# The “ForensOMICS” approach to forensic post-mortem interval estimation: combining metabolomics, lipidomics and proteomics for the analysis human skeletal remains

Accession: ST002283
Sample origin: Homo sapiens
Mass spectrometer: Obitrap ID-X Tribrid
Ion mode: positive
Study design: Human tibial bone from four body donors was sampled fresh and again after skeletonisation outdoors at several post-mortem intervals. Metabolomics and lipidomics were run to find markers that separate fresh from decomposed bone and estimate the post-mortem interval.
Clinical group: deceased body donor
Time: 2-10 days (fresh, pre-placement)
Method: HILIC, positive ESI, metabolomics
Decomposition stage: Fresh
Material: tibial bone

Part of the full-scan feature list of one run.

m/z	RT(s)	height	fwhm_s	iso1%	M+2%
329.2312	116	3.2e5	8	-	-
629.4686	116	3.1e5	4	-	-
477.3573	116	2.9e5	5	52	-
834.6113	116	2.6e5	3	-	-
499.8719	116	2.4e5	3	-	-
936.6793	116	2.1e5	6	-	-
609.4342	116	1.6e5	4	-	-
148.3622	116	1.3e5	2	-	-
148.3591	116	1.2e5	2	-	-
125.0912	116	8.3e4	2	-	-
586.4324	117	3.4e5	2	-	-
539.7171	117	3.3e5	4	-	-
548.8977	117	4.0e5	3	-	-
651.4829	117	3.8e5	3	-	-
822.5714	117	3.0e5	4	-	-
470.3484	117	2.1e5	6	-	-
519.0408	118	4.0e5	6	-	-
526.8864	118	3.6e5	6	-	-
837.0885	118	3.3e5	4	-	-
597.7496	118	3.1e5	7	155	-
878.6388	118	3.0e5	3	-	-
866.0965	118	3.0e5	7	-	-
801.0599	118	2.9e5	3	-	-
309.2262	118	2.3e5	6	-	-
520.3317	118	2.3e5	10	-	-
134.8752	118	1.8e5	3	-	-
153.8624	118	1.8e5	3	-	-
129.8717	118	1.8e5	4	-	-
153.8655	118	1.6e5	3	-	-
362.2533	118	1.6e5	6	-	-
121.8654	118	1.6e5	3	-	-
129.9831	118	9.0e4	3	-	-
159.3655	118	2.1e5	3	-	-
159.3690	118	2.1e5	3	-	-
568.7333	119	3.6e5	7	77	-
636.7785	119	3.4e5	6	88	-
628.1320	119	3.2e5	4	-	-
164.8726	119	2.3e5	3	-	-
159.4910	119	1.8e5	3	-	-
327.2158	119	1.8e5	12	-	-
307.1893	119	1.8e5	14	-	-
585.1075	119	1.7e5	5	-	-
159.4943	119	1.6e5	3	-	-
211.1323	119	1.3e5	5	-	-
272.1848	120	1.9e5	7	-	-
612.7587	120	1.8e5	3	-	-
651.7887	120	1.7e5	3	-	-
102.0910	120	1.2e5	5	-	-
717.5200	121	3.1e5	4	-	-
702.5022	121	3.0e5	5	-	-
452.3570	121	2.1e5	3	-	-
613.1389	121	2.1e5	6	-	-
170.3719	121	1.8e5	4	-	-
116.1065	121	1.7e5	5	-	-
209.1528	121	1.0e5	4	-	-
164.8687	121	9.3e4	3	-	-
658.9654	121	3.5e5	3	-	-
614.9376	121	3.5e5	3	-	-
483.3752	121	1.5e5	4	-	-
176.0046	121	1.4e5	3	-	-
155.1173	121	1.1e5	3	-	-
610.4387	122	3.3e5	3	-	-
669.9845	122	2.8e5	4	-	-
680.9790	123	3.7e5	2	-	-
181.3782	123	1.7e5	2	-	-
750.0082	123	4.2e5	2	-	-
761.5415	123	3.6e5	6	116	-
727.9954	123	2.7e5	2	82	-
540.4091	123	2.5e5	2	-	-
268.1901	123	2.5e5	2	-	-
346.2582	123	2.4e5	12	-	-
718.5125	123	2.2e5	3	-	-
181.3828	123	2.0e5	4	-	-
805.5725	123	2.0e5	3	-	-
714.4802	123	1.8e5	3	-	-
186.8816	123	1.8e5	2	-	-
186.8863	123	1.8e5	2	-	-
398.2894	123	1.6e5	3	-	-
375.2147	123	1.5e5	7	-	-
172.3714	123	1.5e5	2	-	-
345.2088	123	1.2e5	5	-	-
702.9909	124	2.8e5	3	-	-
739.0182	124	2.3e5	4	-	-
251.1998	124	1.4e5	3	-	-
192.5105	124	9.4e4	2	-	-
363.2193	125	4.0e5	2	-	-
675.4744	125	3.9e5	5	103	-
761.0285	125	2.2e5	3	-	-
513.7002	125	1.9e5	2	-	-
242.1743	126	4.0e5	3	-	-
288.2161	126	2.5e5	2	-	-
215.9776	126	2.3e5	2	-	-
783.0447	126	2.1e5	5	-	-
266.1731	126	1.6e5	4	-	-
134.0596	126	1.0e5	2	-	-
195.1373	126	9.5e4	3	-	-
453.3677	126	1.2e5	3	-	-
332.2500	127	2.8e5	5	-	-
327.0066	127	1.5e5	11	-	-
114.0908	127	1.1e5	4	-	-
780.5189	128	3.4e5	3	-	-
638.4704	128	3.4e5	5	-	-
587.4133	128	3.3e5	7	-	-
396.2729	128	2.7e5	5	-	-
237.1478	128	2.5e5	5	-	-
352.2468	128	2.4e5	2	-	-
254.1741	128	2.2e5	6	-	-
361.2372	128	1.8e5	5	-	-
102.0909	128	1.3e5	6	-	-
572.7345	128	3.1e5	5	-	-
433.2805	130	3.8e5	4	-	-
212.1637	130	3.7e5	4	-	-
529.7048	130	3.6e5	2	-	-
329.2312	130	3.6e5	5	-	-
342.2269	130	3.6e5	2	-	-
291.1943	130	3.6e5	6	-	-
327.2156	130	3.1e5	3	-	-
400.3048	130	3.1e5	4	-	-
330.2626	130	3.1e5	4	-	-
240.1586	130	3.1e5	2	-	-
562.7248	130	2.9e5	5	-	-
992.7426	130	2.8e5	2	-	-
323.1837	130	2.6e5	3	-	-
324.2158	130	2.6e5	2	-	-
395.2408	130	2.5e5	2	-	-
100.2375	130	2.5e5	2	-	-
292.1899	130	2.4e5	3	-	-
237.1688	130	2.4e5	5	-	-
216.1586	130	2.3e5	4	-	-
379.2466	130	2.3e5	2	-	-
396.2350	130	2.3e5	2	-	-
904.6904	130	2.3e5	5	-	-
376.3053	130	2.1e5	7	-	-
388.2685	130	2.1e5	2	-	-
356.2419	130	2.0e5	2	-	-
100.1799	130	2.0e5	5	-	-
111.0912	130	2.0e5	2	-	-
373.1996	130	2.0e5	3	-	-
320.1846	130	2.0e5	5	-	-
226.1429	130	2.0e5	4	-	-
385.2222	130	1.9e5	4	-	-
100.1817	130	1.9e5	5	-	-
359.2206	130	1.8e5	2	-	-
386.2533	130	1.8e5	3	-	-
100.2357	130	1.8e5	2	-	-
228.1588	130	1.8e5	2	-	-
882.5857	130	1.8e5	2	-	-
272.1850	130	1.8e5	3	-	-
363.2529	130	1.7e5	7	-	-
838.5598	130	1.6e5	4	-	-
193.1427	130	1.5e5	7	-	-
208.1323	130	1.5e5	4	-	-
173.1166	130	4.2e5	4	-	-
807.5525	130	3.5e5	3	-	-
325.1988	130	3.5e5	5	-	-
349.1985	130	3.2e5	5	-	-
213.1478	130	2.9e5	3	-	-
365.1934	130	2.9e5	6	-	-
785.5391	130	2.6e5	3	-	-
252.1583	130	2.4e5	5	-	-
270.1690	130	2.4e5	6	-	-
333.2047	130	2.3e5	6	-	-
369.2251	130	2.2e5	5	-	-
317.2099	130	2.1e5	3	-	-
344.2422	130	2.1e5	3	-	-
622.9454	130	1.7e5	3	-	-
315.1942	130	1.5e5	3	-	-
109.1007	130	1.4e5	3	-	-
202.1431	130	1.3e5	3	-	-
707.4691	130	1.3e5	5	-	-
326.2314	130	1.3e5	5	-	-
264.1585	130	6.4e4	4	-	-
407.2035	131	2.7e5	5	-	-
668.6171	131	2.3e5	3	-	-
640.5861	131	1.4e5	3	-	-
267.1946	131	1.2e5	5	-	-
279.2309	131	1.0e5	6	-	-
375.2141	131	9.4e4	6	-	-
268.1897	131	8.9e4	6	-	-
328.1856	131	7.0e4	7	-	-
199.1070	131	6.4e4	7	-	-
235.1685	131	6.0e4	7	-	-
577.3996	131	1.8e5	4	-	-
268.1745	131	1.4e5	3	-	-
601.4160	132	2.1e5	5	74	-
544.7144	132	1.2e5	5	-	-
592.0743	132	1.0e5	5	-	-
251.1842	132	7.5e4	14	-	-
584.4113	132	3.5e5	5	-	-
666.9708	132	2.3e5	3	-	-
187.1070	132	2.1e5	3	-	-
829.5656	132	1.5e5	3	88	-
384.2222	132	1.4e5	2	-	-
616.0917	132	1.4e5	4	176	-
239.1381	132	1.3e5	3	-	-
269.1851	132	1.2e5	6	-	-
363.2017	132	1.2e5	3	-	-
640.5339	132	1.1e5	3	-	-
169.0965	132	1.1e5	4	-	-
102.6833	132	8.6e4	4	-	-
